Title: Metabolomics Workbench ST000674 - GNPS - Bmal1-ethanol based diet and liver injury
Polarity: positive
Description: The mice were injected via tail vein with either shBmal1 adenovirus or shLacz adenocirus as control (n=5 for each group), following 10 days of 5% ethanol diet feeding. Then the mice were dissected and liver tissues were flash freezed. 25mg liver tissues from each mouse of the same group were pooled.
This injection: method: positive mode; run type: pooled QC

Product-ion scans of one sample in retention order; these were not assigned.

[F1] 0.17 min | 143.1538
peaks <- data.frame(mz = c(54.9398, 58.0693, 59.0605, 60.0432, 83.0086, 83.0154, 83.0459, 84.0781, 97.0683, 98.0570, 101.0004, 101.1034, 102.0908, 125.0532),
  intensity = c(20, 42, 606, 85, 37, 44, 300, 487, 122, 41, 69, 999, 291, 46))

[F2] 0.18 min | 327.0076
peaks <- data.frame(mz = c(51.0259, 80.9741, 98.9855, 146.9169, 152.0610, 153.0697, 162.9311, 174.9871, 174.9953, 204.9352, 215.0289, 220.8921, 228.0875, 251.0006, 251.0453, 264.8664, 310.1938),
  intensity = c(12, 52, 999, 140, 213, 20, 252, 397, 120, 118, 205, 171, 50, 867, 52, 80, 29))

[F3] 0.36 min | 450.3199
peaks <- data.frame(mz = c(120.9683, 155.0693, 186.9926, 202.9677, 203.0624, 203.9725, 204.0672, 227.1323, 268.9945, 284.9595, 284.9796, 285.9758, 339.2654, 389.9806, 390.0453, 391.0722, 411.9628, 414.3112, 433.2060, 450.3187),
  intensity = c(109, 253, 209, 98, 153, 153, 44, 138, 63, 52, 155, 632, 85, 287, 30, 288, 499, 390, 999, 309))

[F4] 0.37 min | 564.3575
peaks <- data.frame(mz = c(112.8949, 114.8926, 133.0853, 136.9400, 150.9771, 177.1141, 219.9490, 235.9255, 236.8782, 260.9304, 268.8204, 276.8928, 285.9802, 400.0184, 408.7853, 466.1291, 466.7549, 482.0832, 482.1235, 482.2614, 502.1870, 504.1943, 526.2101, 526.2523, 547.3280, 547.3515, 562.5513, 564.3619),
  intensity = c(59, 33, 51, 29, 27, 33, 12, 34, 34, 71, 118, 18, 37, 44, 34, 24, 107, 36, 36, 121, 12, 12, 63, 127, 254, 25, 26, 999))

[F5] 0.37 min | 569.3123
peaks <- data.frame(mz = c(112.8963, 136.9386, 166.9523, 202.9683, 218.9447, 278.8975, 283.0851, 284.9786, 306.9066, 307.0213, 322.9441, 323.0430, 330.9565, 339.0925, 365.1042, 366.9655, 405.0309, 405.1507, 471.1597, 471.1859, 486.8877, 486.9873, 487.0297, 487.0948, 487.2038, 509.0873, 552.1784, 569.3104),
  intensity = c(15, 19, 16, 10, 14, 8, 20, 16, 17, 32, 17, 30, 37, 9, 14, 14, 22, 10, 62, 10, 21, 40, 21, 16, 16, 24, 23, 999))

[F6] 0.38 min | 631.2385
peaks <- data.frame(mz = c(112.8973, 136.9393, 204.9684, 218.9390, 220.9374, 234.9206, 284.9684, 292.8743, 294.8714, 299.1384, 300.9460, 302.9480, 315.0894, 369.0325, 384.9512, 448.9869, 451.0317, 453.1971, 466.9581, 466.9827, 512.2180, 513.2197, 532.8224, 532.9955, 533.2024, 548.9517, 613.2208, 631.2394),
  intensity = c(92, 125, 87, 148, 116, 144, 222, 211, 141, 426, 247, 258, 92, 117, 128, 175, 110, 175, 225, 131, 137, 187, 275, 220, 240, 163, 183, 999))

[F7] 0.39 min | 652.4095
peaks <- data.frame(mz = c(112.8963, 136.9396, 218.9364, 218.9478, 234.9179, 236.9162, 276.9076, 292.8753, 300.9420, 300.9565, 308.0193, 308.8506, 316.9212, 332.9059, 390.8570, 398.9160, 414.8984, 456.8778, 456.9244, 472.8596, 480.9177, 488.8257, 496.8978, 497.8994, 554.8564, 570.2267, 570.8268, 652.4161),
  intensity = c(168, 239, 108, 52, 213, 71, 88, 999, 71, 61, 149, 62, 284, 65, 98, 148, 144, 316, 61, 389, 194, 199, 126, 111, 785, 68, 135, 430))

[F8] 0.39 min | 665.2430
peaks <- data.frame(mz = c(136.9413, 218.9467, 220.9406, 234.9196, 292.8794, 294.8769, 302.9496, 308.8492, 315.1369, 316.9273, 318.9229, 332.8917, 371.1056, 403.0312, 469.1632, 480.9295, 484.9214, 485.0488, 485.0892, 529.2116, 554.8515, 564.9149, 566.8646, 567.2040, 605.2148, 629.2441, 647.2327, 665.2448),
  intensity = c(342, 334, 121, 244, 397, 228, 257, 130, 358, 233, 403, 189, 171, 148, 240, 162, 260, 130, 130, 238, 174, 140, 141, 141, 400, 259, 451, 999))

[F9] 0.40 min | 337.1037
peaks <- data.frame(mz = c(94.9334, 96.9288, 114.8957, 136.9394, 136.9780, 138.9383, 140.9372, 172.9055, 178.8732, 194.8920, 194.9087, 236.9135, 238.9144, 238.9889, 239.0707, 239.1078, 276.9017, 292.8736, 337.1037),
  intensity = c(16, 20, 26, 265, 28, 966, 274, 76, 34, 23, 18, 484, 688, 19, 13, 13, 21, 75, 999))

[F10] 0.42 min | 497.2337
peaks <- data.frame(mz = c(136.9396, 202.9751, 218.9421, 219.0185, 234.9162, 300.9456, 316.9187, 317.0565, 332.8941, 364.0149, 398.9225, 398.9998, 399.0690, 399.1736, 414.8965, 437.0671, 497.2347),
  intensity = c(956, 18, 672, 25, 417, 300, 969, 20, 208, 10, 361, 21, 15, 19, 76, 23, 999))

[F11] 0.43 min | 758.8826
peaks <- data.frame(mz = c(136.9403, 202.9685, 218.9421, 234.9177, 236.9162, 284.9705, 300.9458, 316.9211, 332.8906, 334.8881, 382.9511, 398.9193, 414.8937, 416.8794, 464.7923, 464.9485, 465.0118, 480.9254, 496.8979, 512.8687, 562.9271, 578.9023, 594.8743, 638.8115, 660.9050, 676.8723, 698.8159, 758.8845),
  intensity = c(138, 19, 181, 115, 23, 19, 389, 548, 89, 16, 83, 177, 101, 19, 17, 79, 25, 495, 245, 24, 264, 613, 172, 21, 285, 32, 46, 999))

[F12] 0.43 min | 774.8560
peaks <- data.frame(mz = c(136.9402, 176.8732, 218.9425, 234.9170, 300.9464, 316.9194, 332.8953, 334.8861, 342.7802, 382.9521, 398.9217, 414.8979, 420.8629, 480.9287, 480.9812, 496.8985, 512.8666, 512.8889, 578.7435, 578.9028, 594.8766, 610.8427, 610.8724, 676.8254, 676.8746, 692.8564, 714.8107, 774.8550),
  intensity = c(141, 12, 232, 200, 201, 724, 203, 17, 11, 45, 234, 260, 12, 279, 13, 566, 80, 35, 26, 499, 599, 69, 29, 16, 315, 20, 16, 999))
